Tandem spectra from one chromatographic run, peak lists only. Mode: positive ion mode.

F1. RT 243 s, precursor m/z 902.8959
BIG PEAKS [> 30 %]:
885.365 886.368
MID-SIZE PEAKS [5–30 %]:
767.289 768.293 807.320 808.324
SMALL PEAKS [≤ 5 %]:
649.213 689.242 887.371 902.895

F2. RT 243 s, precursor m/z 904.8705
BIG PEAKS [> 30 %]:
885.367 887.374 888.376
MID-SIZE PEAKS [5–30 %]:
769.297 809.326 886.371 904.866
SMALL PEAKS [≤ 5 %]:
767.292 768.296 770.299

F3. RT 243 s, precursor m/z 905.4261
BIG PEAKS [> 30 %]:
888.375
MID-SIZE PEAKS [5–30 %]:
885.368 886.370 887.375
SMALL PEAKS [≤ 5 %]:
692.251 768.295 769.292 770.298 809.328 810.329

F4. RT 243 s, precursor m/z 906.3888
BIG PEAKS [> 30 %]:
889.379
MID-SIZE PEAKS [5–30 %]:
885.379 886.372 887.377 888.377 906.391
SMALL PEAKS [≤ 5 %]:
770.298 771.303 810.330 811.336

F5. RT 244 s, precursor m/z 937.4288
BIG PEAKS [> 30 %]:
885.362
MID-SIZE PEAKS [5–30 %]:
886.353 886.376 902.400 937.435
SMALL PEAKS [≤ 5 %]:
626.518 689.237 767.293 807.329 903.400

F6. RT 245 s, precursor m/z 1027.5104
BIG PEAKS [> 30 %]:
143.155 1027.512
MID-SIZE PEAKS [5–30 %]:
143.117 907.354 908.354 967.335 967.370 986.293
SMALL PEAKS [≤ 5 %]:
910.359 975.317

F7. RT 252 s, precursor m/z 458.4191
BIG PEAKS [> 30 %]:
88.113 398.298 458.421
MID-SIZE PEAKS [5–30 %]:
155.025 156.035 285.171 329.186 397.303 441.304 441.396

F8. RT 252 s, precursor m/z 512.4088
BIG PEAKS [> 30 %]:
88.113 369.242 425.307 512.412
MID-SIZE PEAKS [5–30 %]:
245.156 285.185 313.180 327.196 341.251 397.312

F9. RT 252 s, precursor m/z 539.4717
BIG PEAKS [> 30 %]:
410.386 479.142 539.474
MID-SIZE PEAKS [5–30 %]:
59.063 100.113 100.125 398.386 495.312 522.442
SMALL PEAKS [≤ 5 %]:
102.125

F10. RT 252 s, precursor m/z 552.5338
BIG PEAKS [> 30 %]:
552.532
MID-SIZE PEAKS [5–30 %]:
88.113 184.072 467.228 492.256 499.450 517.441 517.464 535.459 535.481

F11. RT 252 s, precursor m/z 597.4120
BIG PEAKS [> 30 %]:
597.414
MID-SIZE PEAKS [5–30 %]:
387.965
SMALL PEAKS [≤ 5 %]:
100.115 123.118 493.315

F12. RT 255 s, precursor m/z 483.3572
BIG PEAKS [> 30 %]:
483.355
MID-SIZE PEAKS [5–30 %]:
59.063 245.152 369.242 425.307 448.412 448.434 466.421 466.439
SMALL PEAKS [≤ 5 %]:
465.444

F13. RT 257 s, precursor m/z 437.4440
BIG PEAKS [> 30 %]:
88.114 149.024 150.027 392.288 437.445
MID-SIZE PEAKS [5–30 %]:
100.114 280.161 350.341 377.273 377.294

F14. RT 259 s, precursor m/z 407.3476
BIG PEAKS [> 30 %]:
407.347
MID-SIZE PEAKS [5–30 %]:
180.080 241.083 308.186 389.283
SMALL PEAKS [≤ 5 %]:
67.055 88.114 95.095 137.141 208.031

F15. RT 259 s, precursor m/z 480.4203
BIG PEAKS [> 30 %]:
88.113
MID-SIZE PEAKS [5–30 %]:
88.079 89.117 209.021 281.045 283.052 299.077 357.074 373.098 463.381

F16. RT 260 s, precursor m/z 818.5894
BIG PEAKS [> 30 %]:
818.587
MID-SIZE PEAKS [5–30 %]:
184.073 800.577
SMALL PEAKS [≤ 5 %]:
718.497 816.017

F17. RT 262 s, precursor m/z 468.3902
BIG PEAKS [> 30 %]:
283.175 468.387
MID-SIZE PEAKS [5–30 %]:
133.085 427.293 451.360 451.407
SMALL PEAKS [≤ 5 %]:
88.113 89.062 381.234 427.239

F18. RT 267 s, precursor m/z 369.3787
BIG PEAKS [> 30 %]:
324.327 369.383
SMALL PEAKS [≤ 5 %]:
69.067 88.110 95.087 97.101 109.099 198.113 240.161 338.331

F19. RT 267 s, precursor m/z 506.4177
BIG PEAKS [> 30 %]:
88.113
MID-SIZE PEAKS [5–30 %]:
116.112 251.183

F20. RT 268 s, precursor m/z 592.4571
BIG PEAKS [> 30 %]:
395.365
MID-SIZE PEAKS [5–30 %]:
83.087 255.209 297.258 311.270 394.121 575.448 592.456
SMALL PEAKS [≤ 5 %]:
139.149 313.289

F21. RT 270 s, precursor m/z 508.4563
BIG PEAKS [> 30 %]:
491.428 508.450
MID-SIZE PEAKS [5–30 %]:
89.061 118.120 177.135 239.150 338.332
SMALL PEAKS [≤ 5 %]:
88.114 102.131 133.085

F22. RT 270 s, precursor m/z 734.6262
BIG PEAKS [> 30 %]:
397.292 734.622
MID-SIZE PEAKS [5–30 %]:
285.167
SMALL PEAKS [≤ 5 %]:
155.031 173.041 284.162 327.089 344.347 415.291 415.310

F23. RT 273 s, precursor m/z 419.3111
BIG PEAKS [> 30 %]:
149.022 419.316
MID-SIZE PEAKS [5–30 %]:
57.073 71.087 85.103 127.149 275.163 293.177
SMALL PEAKS [≤ 5 %]:
167.032 384.323

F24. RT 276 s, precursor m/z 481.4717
BIG PEAKS [> 30 %]:
88.114 89.117 463.423 481.478
MID-SIZE PEAKS [5–30 %]:
59.063 132.137 380.260 413.269 421.323 464.417

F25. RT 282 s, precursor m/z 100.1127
BIG PEAKS [> 30 %]:
55.058 83.088 100.114
MID-SIZE PEAKS [5–30 %]:
53.041
SMALL PEAKS [≤ 5 %]:
55.085 58.030 58.072 67.057

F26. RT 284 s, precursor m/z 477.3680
BIG PEAKS [> 30 %]:
477.372
MID-SIZE PEAKS [5–30 %]:
59.064
SMALL PEAKS [≤ 5 %]:
84.084 435.253

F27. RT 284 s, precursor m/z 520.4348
BIG PEAKS [> 30 %]:
102.128 520.430
MID-SIZE PEAKS [5–30 %]:
184.074 371.101 502.332 503.292
SMALL PEAKS [≤ 5 %]:
83.086 88.111 101.112 124.999

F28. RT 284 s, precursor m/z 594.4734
BIG PEAKS [> 30 %]:
397.387
MID-SIZE PEAKS [5–30 %]:
184.073 576.440
SMALL PEAKS [≤ 5 %]:
104.107 161.134 257.221 261.257 287.266 396.121 487.070

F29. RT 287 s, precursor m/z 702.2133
BIG PEAKS [> 30 %]:
355.070 371.101 429.089 445.120 702.213
MID-SIZE PEAKS [5–30 %]:
223.064 266.999 281.050 341.019 667.176

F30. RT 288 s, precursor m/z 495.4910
BIG PEAKS [> 30 %]:
413.268 495.490
MID-SIZE PEAKS [5–30 %]:
59.063 387.967 439.314
SMALL PEAKS [≤ 5 %]:
88.113 102.128 301.148 435.358 478.418

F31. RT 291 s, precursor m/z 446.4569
BIG PEAKS [> 30 %]:
88.112 428.387 446.452
MID-SIZE PEAKS [5–30 %]:
165.092 386.358 405.315 411.345 411.374 429.343 429.379

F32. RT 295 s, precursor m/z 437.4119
BIG PEAKS [> 30 %]:
149.022 377.306 392.291 437.406
MID-SIZE PEAKS [5–30 %]:
88.111 150.028 153.136 256.965 276.168 420.317

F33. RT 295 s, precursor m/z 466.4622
BIG PEAKS [> 30 %]:
425.343
MID-SIZE PEAKS [5–30 %]:
76.075 88.112 100.114 143.153 379.241 406.305 466.455
SMALL PEAKS [≤ 5 %]:
74.096 449.390

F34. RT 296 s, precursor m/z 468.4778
BIG PEAKS [> 30 %]:
102.128 283.176 468.476
MID-SIZE PEAKS [5–30 %]:
88.114 89.061 133.086 177.110 427.349 451.361 451.417

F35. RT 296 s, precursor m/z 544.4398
BIG PEAKS [> 30 %]:
88.113 544.440
MID-SIZE PEAKS [5–30 %]:
413.261 509.337 509.348 509.412
SMALL PEAKS [≤ 5 %]:
224.024 227.007 461.259 542.683

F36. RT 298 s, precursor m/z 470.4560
BIG PEAKS [> 30 %]:
88.116 410.372 435.454 453.363 453.383 453.451
MID-SIZE PEAKS [5–30 %]:
411.251 435.411 435.424 453.410

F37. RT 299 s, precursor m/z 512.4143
BIG PEAKS [> 30 %]:
512.413
MID-SIZE PEAKS [5–30 %]:
88.113 133.086 327.203 375.328 407.357 417.332 435.349 495.382 495.412

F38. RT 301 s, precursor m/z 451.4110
BIG PEAKS [> 30 %]:
451.413
MID-SIZE PEAKS [5–30 %]:
59.062 352.351 410.368 434.354
SMALL PEAKS [≤ 5 %]:
60.064 102.129 149.023 350.229 434.328

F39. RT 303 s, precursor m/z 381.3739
BIG PEAKS [> 30 %]:
102.128 125.142 133.100 143.157 172.944 245.222 260.957 280.098 298.188 339.210

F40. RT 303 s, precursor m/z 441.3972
BIG PEAKS [> 30 %]:
315.152 383.311 424.384 424.423
MID-SIZE PEAKS [5–30 %]:
59.063 88.108 102.132 172.955 381.379

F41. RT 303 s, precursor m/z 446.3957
BIG PEAKS [> 30 %]:
428.392
MID-SIZE PEAKS [5–30 %]:
164.105 165.086 203.134 278.189 308.304 428.371 428.424 429.303 429.373

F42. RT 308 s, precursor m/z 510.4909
BIG PEAKS [> 30 %]:
88.117 184.073 450.318 493.456
MID-SIZE PEAKS [5–30 %]:
83.083 260.895 493.305 493.476 510.487

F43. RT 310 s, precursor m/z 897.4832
BIG PEAKS [> 30 %]:
897.480
SMALL PEAKS [≤ 5 %]:
343.201 413.268 431.180 479.181 507.467 810.571 837.220 837.569 879.513

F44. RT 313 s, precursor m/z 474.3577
BIG PEAKS [> 30 %]:
201.098 414.260 457.327 474.352
MID-SIZE PEAKS [5–30 %]:
158.068 159.079 173.093 414.285 439.376 457.434

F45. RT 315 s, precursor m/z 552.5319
BIG PEAKS [> 30 %]:
207.027 281.050 355.070 371.101 429.093 489.473 517.458 517.490 535.518 552.538

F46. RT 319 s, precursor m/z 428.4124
BIG PEAKS [> 30 %]:
88.114 102.129 187.077 271.156 411.375 411.416
MID-SIZE PEAKS [5–30 %]:
165.093 299.147 355.259 428.418

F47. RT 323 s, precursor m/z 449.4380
BIG PEAKS [> 30 %]:
59.063
SMALL PEAKS [≤ 5 %]:
88.111 184.074 333.174 350.328 350.347 389.352 447.925

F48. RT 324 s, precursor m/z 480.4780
BIG PEAKS [> 30 %]:
88.113 89.117
MID-SIZE PEAKS [5–30 %]:
445.365 463.367 480.482
SMALL PEAKS [≤ 5 %]:
90.120 100.111 177.092 434.375 463.397

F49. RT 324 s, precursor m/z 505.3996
BIG PEAKS [> 30 %]:
505.400
MID-SIZE PEAKS [5–30 %]:
59.064 167.074 445.405
SMALL PEAKS [≤ 5 %]:
209.090 422.250 470.367 470.377 487.351 503.764

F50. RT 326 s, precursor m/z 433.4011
BIG PEAKS [> 30 %]:
433.401
MID-SIZE PEAKS [5–30 %]:
149.025
SMALL PEAKS [≤ 5 %]:
57.074 166.060 167.070 168.072 169.075 307.318 350.178 373.353

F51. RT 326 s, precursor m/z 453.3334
BIG PEAKS [> 30 %]:
435.378 453.333
MID-SIZE PEAKS [5–30 %]:
88.114 102.129 187.035 333.135
SMALL PEAKS [≤ 5 %]:
235.173 313.187 425.304 436.403

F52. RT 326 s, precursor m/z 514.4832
BIG PEAKS [> 30 %]:
88.112 514.485
MID-SIZE PEAKS [5–30 %]:
107.099 239.237 329.213 413.271 454.387 454.402
SMALL PEAKS [≤ 5 %]:
88.075

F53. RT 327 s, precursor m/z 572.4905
BIG PEAKS [> 30 %]:
88.112 512.378
MID-SIZE PEAKS [5–30 %]:
313.173 313.272 413.294 414.258 555.500

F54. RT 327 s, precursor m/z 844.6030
BIG PEAKS [> 30 %]:
826.591 844.594
MID-SIZE PEAKS [5–30 %]:
184.072 810.600
SMALL PEAKS [≤ 5 %]:
397.286 398.298 716.483 785.468 808.568 826.529

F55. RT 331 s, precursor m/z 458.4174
BIG PEAKS [> 30 %]:
88.113 398.288 398.302 417.373 423.384 441.384
MID-SIZE PEAKS [5–30 %]:
286.172 405.376 440.292 441.351

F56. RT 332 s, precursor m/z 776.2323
BIG PEAKS [> 30 %]:
355.071 371.102 776.235
MID-SIZE PEAKS [5–30 %]:
184.073 281.049 341.020 429.090 445.121 503.107 741.193

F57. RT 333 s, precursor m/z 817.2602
BIG PEAKS [> 30 %]:
817.256
MID-SIZE PEAKS [5–30 %]:
59.066 184.071 758.529 759.570 759.594 759.668 765.028 800.545
SMALL PEAKS [≤ 5 %]:
185.078

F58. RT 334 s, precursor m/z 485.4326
BIG PEAKS [> 30 %]:
485.432
MID-SIZE PEAKS [5–30 %]:
59.064 397.307
SMALL PEAKS [≤ 5 %]:
59.075 88.116 468.462

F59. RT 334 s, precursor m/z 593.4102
BIG PEAKS [> 30 %]:
593.405
MID-SIZE PEAKS [5–30 %]:
59.065 309.203 576.458
SMALL PEAKS [≤ 5 %]:
59.071 104.110

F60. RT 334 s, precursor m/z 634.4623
BIG PEAKS [> 30 %]:
634.467
MID-SIZE PEAKS [5–30 %]:
100.112 575.444

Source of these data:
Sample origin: Mus musculus
Study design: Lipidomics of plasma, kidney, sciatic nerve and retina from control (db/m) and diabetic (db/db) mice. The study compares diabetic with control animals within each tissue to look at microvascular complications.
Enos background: +/+
Material: plasma
Health: diabetic
Genotype: db/db
Project: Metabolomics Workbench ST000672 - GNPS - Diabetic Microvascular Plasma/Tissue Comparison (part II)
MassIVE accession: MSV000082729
